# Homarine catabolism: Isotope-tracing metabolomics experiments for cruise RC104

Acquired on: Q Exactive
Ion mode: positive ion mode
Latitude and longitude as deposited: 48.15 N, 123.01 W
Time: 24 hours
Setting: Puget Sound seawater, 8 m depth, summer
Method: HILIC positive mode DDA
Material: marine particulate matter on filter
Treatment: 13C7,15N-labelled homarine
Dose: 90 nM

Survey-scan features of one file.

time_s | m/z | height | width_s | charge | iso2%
1187 | 83.0393 | 7.3e3 | 21 | - | -
1188 | 156.9825 | 2.2e4 | 10 | - | -
1188 | 303.9587 | 1.1e4 | 148 | - | -
1190 | 161.0500 | 8.8e3 | 20 | - | -
1191 | 503.9106 | 8.8e3 | 23 | - | -
1191 | 324.9675 | 6.7e3 | 11 | - | -
1192 | 176.0253 | 8.2e3 | 39 | - | -
1192 | 439.9935 | 7.9e3 | 12 | - | -
1192 | 226.1800 | 7.3e3 | 12 | - | -
1192 | 226.0529 | 7.0e3 | 17 | - | -
1192 | 426.9475 | 6.7e3 | 12 | - | -
1194 | 181.9941 | 1.0e4 | 10 | - | -
1194 | 123.3941 | 1.0e4 | 16 | - | -
1194 | 150.0266 | 9.5e3 | 75 | - | -
1194 | 663.8602 | 8.1e3 | 21 | - | -
1194 | 147.0077 | 7.8e3 | 26 | - | -
1194 | 226.1587 | 7.0e3 | 23 | - | -
1195 | 255.0972 | 9.8e3 | 71 | - | -
1195 | 502.9139 | 7.1e3 | 22 | - | -
1196 | 123.0655 | 8.3e3 | 57 | - | -
1198 | 115.0948 | 9.9e3 | 124 | - | -
1198 | 244.0234 | 9.0e3 | 16 | - | -
1198 | 137.0559 | 7.3e3 | 13 | - | -
1199 | 122.6880 | 1.1e4 | 55 | - | -
1199 | 254.9986 | 9.2e3 | 28 | - | -
1199 | 83.0177 | 8.7e3 | 16 | - | -
1199 | 165.0507 | 7.1e3 | 19 | - | -
1201 | 115.5573 | 1.1e4 | 40 | - | -
1201 | 224.0365 | 8.3e3 | 53 | - | -
1201 | 75.0940 | 8.1e3 | 15 | - | -
1201 | 157.1335 | 7.3e3 | 10 | - | -
1201 | 102.0133 | 6.8e3 | 12 | - | -
1202 | 468.9047 | 8.1e3 | 71 | - | -
1203 | 498.9143 | 7.9e3 | 11 | - | -
1203 | 321.9005 | 6.7e3 | 11 | - | -
1205 | 156.9825 | 2.2e4 | 41 | - | -
1206 | 142.0479 | 1.4e4 | 46 | - | -
1206 | 279.0010 | 8.7e3 | 43 | - | -
1206 | 118.1227 | 8.0e3 | 33 | - | -
1206 | 392.2870 | 7.4e3 | 11 | - | -
